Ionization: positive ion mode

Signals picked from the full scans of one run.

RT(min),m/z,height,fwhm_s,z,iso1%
3.25,607.265,4.6e1,3,-,-
3.33,476.262,6.8e1,5,-,-
3.35,133.975,3.1e1,6,-,-
3.38,130.065,1.2e2,4,-,-
3.40,155.033,3.0e2,3,-,-
3.40,251.978,1.5e2,5,-,-
3.40,233.970,1.2e2,3,-,-
3.40,137.022,8.6e1,4,-,-
3.47,249.086,4.1e2,4,-,-
3.49,138.982,3.5e1,6,-,-
3.59,101.965,3.8e1,28,-,-
3.59,113.964,3.1e1,54,-,-
3.61,184.985,6.1e1,60,-,-
3.62,140.953,3.7e1,16,-,-
3.64,139.987,4.1e1,33,-,-
3.64,138.982,4.0e1,10,-,-
3.67,351.153,2.1e2,3,-,-
3.71,440.143,8.8e1,3,-,-
3.71,648.088,3.9e1,5,-,-
3.72,741.227,2.8e3,3,1,36
3.72,433.111,4.0e2,4,-,-
3.72,797.138,1.2e2,4,-,-
3.83,500.200,1.7e2,7,-,-
3.83,490.277,1.6e2,3,-,-
3.83,303.134,6.1e1,6,-,-
3.83,516.188,4.6e1,8,-,-
3.86,186.960,5.2e1,7,-,-
3.88,330.030,1.2e2,3,-,-
3.88,501.199,3.6e1,8,-,-
3.91,160.075,2.3e2,3,-,-
3.93,207.064,1.5e2,5,-,-
3.93,225.075,7.0e1,6,-,-
3.95,741.219,7.7e1,6,-,-
3.96,207.139,2.2e2,7,-,-
3.96,341.138,4.4e1,6,-,-
3.98,225.148,1.6e2,6,-,-
3.98,189.130,8.3e1,3,-,-
3.98,176.970,8.3e1,5,-,-
4.03,379.094,5.1e2,4,-,-
4.03,138.976,4.6e1,7,-,-
4.06,141.959,4.4e1,50,-,-
4.08,757.219,1.2e2,7,-,-
4.08,498.183,8.2e1,7,-,-
4.08,140.992,5.0e1,19,-,-
4.10,331.129,1.2e2,4,-,-
4.13,172.097,5.7e1,3,-,-
4.13,173.133,3.4e1,9,-,-
4.15,113.963,3.6e1,17,-,-
4.17,140.954,3.8e1,6,-,-
4.18,145.954,6.2e1,33,-,-
4.20,303.130,8.4e2,4,-,-
4.23,595.164,3.1e3,3,1,32
4.23,236.182,3.7e2,4,-,-
4.23,433.111,2.4e2,3,-,-
4.23,541.083,8.0e1,6,-,-
4.23,426.034,6.6e1,4,-,-
4.23,145.048,4.5e1,8,-,-
4.25,162.054,3.2e2,6,-,-
4.25,340.159,1.1e2,5,-,-
4.25,127.040,9.8e1,4,-,-
4.25,144.044,9.5e1,6,-,-
4.25,231.049,8.9e1,4,-,-
4.25,176.968,5.9e1,5,-,-
4.25,418.057,5.0e1,3,-,-
4.30,137.965,3.8e1,63,-,-
4.34,741.223,4.5e2,4,-,-
4.35,189.126,1.2e2,3,-,-
4.35,141.957,3.9e1,8,-,-
4.37,140.950,3.1e1,13,-,-
4.39,140.993,6.4e1,28,-,-
4.40,117.960,7.5e1,169,-,-
4.40,473.201,4.1e1,7,-,-
4.42,514.221,3.3e1,5,-,-
4.44,815.330,4.5e1,6,-,-
4.44,141.963,3.9e1,9,-,-
4.49,145.954,5.2e1,7,-,-
4.51,351.152,9.7e1,3,-,-
4.52,207.137,5.0e2,5,1,16
4.52,225.147,2.2e2,3,-,-
4.54,164.071,8.2e1,3,-,-
4.56,184.987,5.0e1,20,-,-
4.59,579.167,5.2e3,4,1,27
4.59,433.110,1.4e3,6,-,-
4.59,530.060,2.1e2,4,-,-
4.59,571.085,8.8e1,4,-,-
4.59,674.110,5.4e1,5,-,-
4.61,528.196,5.1e1,5,-,-
4.63,381.136,3.5e1,7,-,-
4.64,207.141,1.2e2,6,-,-
4.64,418.098,4.7e1,7,-,-
4.69,335.158,2.2e2,8,-,-
4.71,517.128,4.3e1,7,-,-
4.71,133.976,3.8e1,103,-,-
4.76,158.962,7.6e1,179,-,-
4.78,369.194,1.2e2,4,-,-
4.78,355.118,1.2e2,8,-,-
4.78,207.137,1.0e2,6,-,-
4.80,186.967,6.3e1,9,-,-
4.81,322.991,5.0e1,5,-,-
4.85,348.276,3.1e1,6,-,-
4.86,647.125,3.8e2,7,1,44
4.86,341.084,2.7e2,8,-,-
4.86,231.975,1.9e2,9,-,-
4.86,699.202,1.2e2,3,-,-
4.86,703.150,9.1e1,6,-,-
4.86,440.023,8.0e1,7,-,-
4.86,776.106,5.8e1,8,-,-
4.86,748.095,4.3e1,4,-,-
4.88,1077.168,9.3e2,3,-,-
4.88,737.087,8.4e2,4,1,35
4.88,1079.167,4.5e2,3,-,-
4.88,340.078,4.2e2,5,-,-
4.88,208.071,4.1e2,4,-,-
4.88,353.017,2.4e2,7,-,-
4.88,735.082,1.8e2,4,-,-
4.88,175.038,1.7e2,5,-,-
4.88,438.035,1.7e2,5,-,-
4.88,339.069,1.2e2,8,-,-
4.88,679.148,1.0e2,6,-,-
4.88,225.078,9.4e1,5,-,-
4.88,734.088,8.9e1,5,-,-
4.88,233.972,8.6e1,8,-,-
4.88,665.277,5.8e1,5,-,-
4.88,817.160,5.1e1,7,-,-
4.88,373.071,4.9e1,5,-,-
4.88,686.238,4.5e1,10,-,-
4.88,383.114,3.5e1,5,-,-
4.90,705.248,2.3e2,3,-,-
4.90,469.180,1.2e2,6,1,33
4.90,825.314,6.3e1,9,-,-
4.90,721.067,4.4e1,7,-,-
4.90,331.117,3.5e1,8,-,-
4.91,379.093,8.4e2,3,1,22
4.91,366.172,2.9e2,3,-,-
4.93,207.063,6.3e2,5,-,-
4.93,529.123,9.9e1,5,-,-
4.93,870.202,4.3e1,5,-,-
4.95,737.086,7.8e2,4,1,31
4.95,399.005,2.7e2,7,-,-
4.95,395.007,1.1e2,3,-,-
4.95,436.017,1.0e2,7,-,-
4.97,397.004,6.0e2,6,-,-
5.00,186.957,4.3e1,5,-,-
5.03,140.994,4.6e1,10,-,-
5.03,113.965,4.2e1,60,-,-
5.07,355.117,5.7e1,4,-,-
5.08,615.115,6.9e1,8,-,-
5.08,145.954,5.6e1,21,-,-
5.10,408.994,1.2e2,7,-,-
5.10,207.139,1.2e2,6,-,-
5.10,335.061,1.1e2,3,-,-
5.10,612.116,9.2e1,4,-,-
5.10,576.228,6.9e1,5,-,-
5.10,440.176,4.1e1,6,-,-
5.10,154.967,3.4e1,13,-,-
5.12,182.081,1.0e2,6,-,-
5.12,410.987,3.7e1,7,-,-
5.15,191.142,1.1e2,8,-,-
5.15,142.988,3.5e1,10,-,-
5.19,209.153,1.5e2,8,-,-
5.19,184.987,5.2e1,26,-,-
5.20,651.265,1.2e2,11,1,41
5.20,635.274,6.0e1,4,-,-
5.22,589.266,6.7e1,7,-,-
5.22,539.230,3.1e1,9,-,-
5.25,117.960,8.4e1,49,-,-
5.25,184.983,4.9e1,7,-,-
5.27,145.956,5.3e1,32,-,-
5.27,302.113,3.8e1,9,-,-
5.27,301.116,3.7e1,8,-,-
5.29,335.059,4.9e1,9,-,-
5.29,543.204,4.3e1,9,-,-
5.31,133.101,1.1e2,4,-,-
5.31,140.992,5.5e1,15,-,-
5.31,176.972,3.6e1,6,-,-
5.31,154.971,3.1e1,17,-,-
5.32,633.253,2.5e2,4,-,-
5.32,617.130,6.1e1,6,-,-
5.32,189.126,5.4e1,9,-,-
5.32,841.327,3.0e1,10,-,-
5.34,665.283,6.1e2,4,1,35
5.36,100.012,5.1e1,39,-,-
5.36,111.019,5.0e1,12,-,-
5.39,541.190,2.3e2,4,-,-
5.39,615.121,1.5e2,5,1,31
5.41,465.090,2.8e3,4,1,30
5.41,528.193,6.8e1,7,-,-
5.41,178.989,3.2e1,10,-,-
5.44,111.019,4.9e1,4,-,-
5.46,175.148,1.1e2,4,-,-
5.46,341.137,7.7e1,6,-,-
5.46,441.213,5.6e1,3,-,-
5.46,693.275,3.4e1,9,-,-
5.46,665.262,3.3e1,4,-,-
5.49,140.995,5.1e1,19,-,-
5.51,809.316,3.5e1,11,-,-
5.53,649.256,6.5e1,13,1,41
5.53,807.300,5.8e1,4,1,38
5.54,681.277,4.6e2,5,1,40
5.54,665.276,4.2e1,6,-,-
5.56,101.966,4.4e1,141,-,-
5.56,139.986,3.4e1,8,-,-
5.58,457.206,4.6e2,4,1,24
5.59,439.196,7.2e1,3,-,-
5.59,667.261,3.3e1,10,-,-
5.65,500.204,5.8e1,5,-,-
5.70,481.220,1.2e2,7,-,-
5.70,637.284,9.6e1,5,1,48
5.70,619.274,4.9e1,7,-,-
5.71,603.279,2.2e3,5,1,40
5.71,633.253,1.1e3,4,1,38
5.71,649.285,9.4e2,3,1,40
5.71,665.284,3.8e2,6,1,38
5.71,513.126,1.9e2,12,-,-
5.71,777.331,1.9e2,5,-,-
5.71,526.218,1.8e2,4,-,-
5.71,482.224,9.7e1,4,-,-
5.71,617.255,7.0e1,8,-,-
5.71,556.142,6.0e1,5,-,-
5.71,679.259,4.4e1,8,-,-
5.71,123.068,3.1e1,7,-,-
5.73,457.204,8.8e2,5,1,31
5.73,209.153,3.9e2,5,-,-
5.73,615.123,1.1e2,5,-,-
5.73,589.264,7.6e1,8,-,-
5.73,365.596,7.6e1,5,-,-
5.73,287.140,6.1e1,5,-,-
5.73,303.132,5.9e1,9,-,-
5.73,719.284,5.3e1,3,-,-
5.73,109.065,4.3e1,8,-,-
5.73,100.011,4.3e1,7,-,-
5.73,552.140,3.2e1,15,-,-
5.73,720.301,3.1e1,3,-,-
5.73,576.225,3.1e1,4,-,-
5.75,541.192,6.6e1,5,-,-
5.75,542.201,3.8e1,8,-,-
5.76,809.324,7.2e1,5,-,-
5.76,517.123,3.4e1,10,-,-
5.80,652.283,1.7e2,7,-,-
5.80,322.993,6.7e1,7,-,-
5.82,439.192,6.1e2,7,1,26
5.82,191.142,4.9e2,4,1,16
5.82,510.117,1.5e2,6,-,-
5.82,133.101,1.1e2,4,-,-
5.82,515.125,9.9e1,4,-,-
5.82,969.326,8.1e1,5,-,-
5.82,262.973,6.7e1,5,-,-
5.82,511.127,6.1e1,7,-,-
5.82,474.229,5.4e1,9,-,-
5.82,137.096,5.1e1,4,-,-
5.82,324.987,4.1e1,4,-,-
5.82,479.181,3.9e1,6,-,-
5.82,967.317,3.6e1,5,-,-
5.82,807.325,3.4e1,14,-,-
5.85,665.281,1.8e2,5,-,-
5.85,681.274,1.3e2,6,-,-
5.85,140.988,4.4e1,6,-,-
5.85,683.279,3.1e1,8,-,-
5.87,633.266,9.1e1,6,-,-
5.87,682.267,6.2e1,7,-,-
5.87,155.062,5.1e1,5,-,-
5.88,651.268,4.1e1,9,-,-
5.90,638.265,3.1e1,6,-,-
5.92,837.355,4.2e1,4,-,-
5.95,635.269,2.5e2,4,1,47
5.95,619.271,9.0e1,6,-,-
5.95,631.270,7.4e1,15,-,-
5.95,547.142,6.7e1,3,-,-
5.97,573.271,7.9e1,7,-,-
5.99,186.958,4.1e1,23,-,-
6.00,355.119,1.1e2,5,-,-
6.02,325.107,1.2e2,4,-,-
6.02,140.991,5.9e1,9,-,-
6.02,694.291,4.9e1,6,-,-
6.02,709.260,4.1e1,7,-,-
6.04,175.150,5.9e1,6,-,-
6.05,633.256,3.4e2,7,1,39
6.05,681.280,7.9e1,9,-,-
6.05,542.210,5.6e1,3,-,-
6.07,301.116,8.2e2,4,-,-
6.07,432.080,1.4e2,4,-,-
6.07,389.064,7.8e1,4,-,-
6.07,457.206,7.3e1,7,-,-
6.07,154.968,3.2e1,45,-,-
6.09,651.277,7.1e1,18,-,-
6.09,474.232,6.3e1,4,-,-
6.11,141.959,4.9e1,108,-,-
6.12,209.153,6.8e1,9,-,-
6.14,697.277,9.3e1,6,-,-
6.16,617.262,2.8e2,4,1,40
6.16,666.277,1.2e2,7,-,-
6.16,661.249,5.3e1,7,-,-
6.16,545.206,3.6e1,10,-,-
6.17,665.284,2.8e2,7,-,-
6.17,667.290,4.5e1,15,-,-
6.19,663.266,4.0e2,6,1,47
6.21,526.209,4.1e1,10,-,-
6.21,133.975,3.4e1,18,-,-
6.22,117.961,8.1e1,63,-,-
6.22,710.282,3.6e1,6,-,-
6.22,410.990,3.5e1,6,-,-
6.22,133.104,3.3e1,7,-,-
6.28,111.018,5.0e1,14,-,-
6.29,671.094,4.8e1,6,-,-
6.29,390.980,3.3e1,8,-,-
6.29,638.132,3.1e1,7,-,-
6.31,599.126,4.6e2,7,1,30
6.31,679.291,1.7e2,5,1,35
6.31,617.290,1.5e2,5,-,-
6.31,695.292,1.5e2,5,-,-
6.31,209.153,1.3e2,4,-,-
6.31,335.062,9.0e1,10,-,-
6.31,696.286,6.5e1,10,-,-
6.31,727.279,5.7e1,6,-,-
6.33,661.274,6.9e1,5,-,-
6.33,647.266,6.3e1,10,-,-
6.33,454.195,5.6e1,5,-,-
6.33,603.125,5.3e1,9,-,-
6.33,619.283,4.1e1,7,-,-
6.33,711.274,3.2e1,13,-,-
6.34,543.204,1.8e3,8,1,31
6.34,737.160,2.5e2,4,-,-
6.34,939.243,2.4e2,5,-,-
6.34,596.121,1.4e2,8,1,62
6.34,507.186,1.3e2,5,-,-
6.34,189.091,1.2e2,5,-,-
6.34,941.244,1.1e2,4,-,-
6.34,651.296,8.9e1,4,-,-
6.34,410.986,6.0e1,5,-,-
6.34,323.111,5.8e1,7,-,-
6.34,650.265,4.9e1,18,-,-
6.34,667.274,4.7e1,9,-,-
6.34,652.290,4.4e1,7,-,-
6.34,835.335,3.8e1,8,-,-
6.36,525.194,8.8e2,4,1,32
6.36,397.041,5.8e2,5,1,24
6.36,560.234,3.3e2,5,1,24
6.36,191.143,3.2e2,6,-,-
6.36,408.991,1.8e2,6,-,-
6.36,161.096,1.8e2,5,-,-
6.36,421.188,1.7e2,4,-,-
6.36,179.106,1.6e2,5,-,-
6.36,207.101,1.4e2,4,-,-
6.36,163.111,1.3e2,4,-,-
6.36,358.149,1.2e2,4,-,-
6.36,665.288,9.6e1,6,-,-
6.36,1085.399,9.4e1,6,-,-
6.36,231.977,7.1e1,7,-,-
6.36,133.103,6.6e1,7,-,-
6.36,740.156,5.2e1,7,-,-
6.36,638.273,4.5e1,10,-,-
6.36,603.276,4.2e1,10,-,-
6.36,192.150,3.7e1,8,-,-
6.36,482.202,3.3e1,6,-,-
6.38,631.276,3.9e2,6,1,43
6.38,693.271,1.2e2,11,1,47
6.38,677.283,7.7e1,6,-,-
6.38,635.276,4.3e1,10,-,-
6.38,669.092,3.0e1,15,-,-
6.39,693.279,9.7e1,9,1,58
6.43,680.278,3.7e1,7,-,-
6.50,141.958,5.0e1,17,-,-
6.53,661.254,1.5e2,7,1,39
6.53,133.975,3.9e1,32,-,-
6.55,807.301,3.7e1,10,-,-
6.56,158.962,9.1e1,264,-,-
6.58,789.307,4.9e1,7,-,-
6.60,399.041,1.5e2,5,1,33
6.60,179.107,7.3e1,6,-,-
6.60,664.252,7.2e1,6,-,-
6.60,189.091,3.8e1,6,-,-
6.60,161.096,3.8e1,6,-,-
6.60,207.101,3.7e1,3,-,-
6.60,602.268,3.3e1,5,-,-
6.62,397.043,2.8e2,7,-,-
6.62,163.112,4.1e1,7,-,-
6.62,636.257,3.4e1,12,-,-
6.63,701.202,3.7e1,6,-,-
6.63,154.968,3.2e1,46,-,-
6.65,543.203,1.3e2,8,-,-
6.65,619.272,6.0e1,7,-,-
6.65,184.986,5.6e1,94,-,-
6.65,679.275,3.8e1,15,-,-
6.68,647.278,6.6e1,7,-,-
6.68,633.256,4.5e1,15,-,-
6.70,141.962,4.7e1,36,-,-
6.70,621.270,4.1e1,12,-,-
6.70,615.232,3.3e1,7,-,-
6.72,691.263,7.1e1,10,-,-
6.72,145.956,5.5e1,66,-,-
6.72,677.279,4.1e1,8,-,-
6.77,140.954,4.9e1,41,-,-
6.80,139.988,3.8e1,12,-,-
6.82,111.018,7.3e1,9,-,-
6.84,665.270,6.8e1,9,-,-
6.84,647.261,4.8e1,7,-,-
6.85,633.256,3.2e2,7,-,-
6.85,635.267,4.8e1,6,1,59
6.85,645.265,3.6e1,6,-,-
6.87,615.243,2.6e2,7,1,44
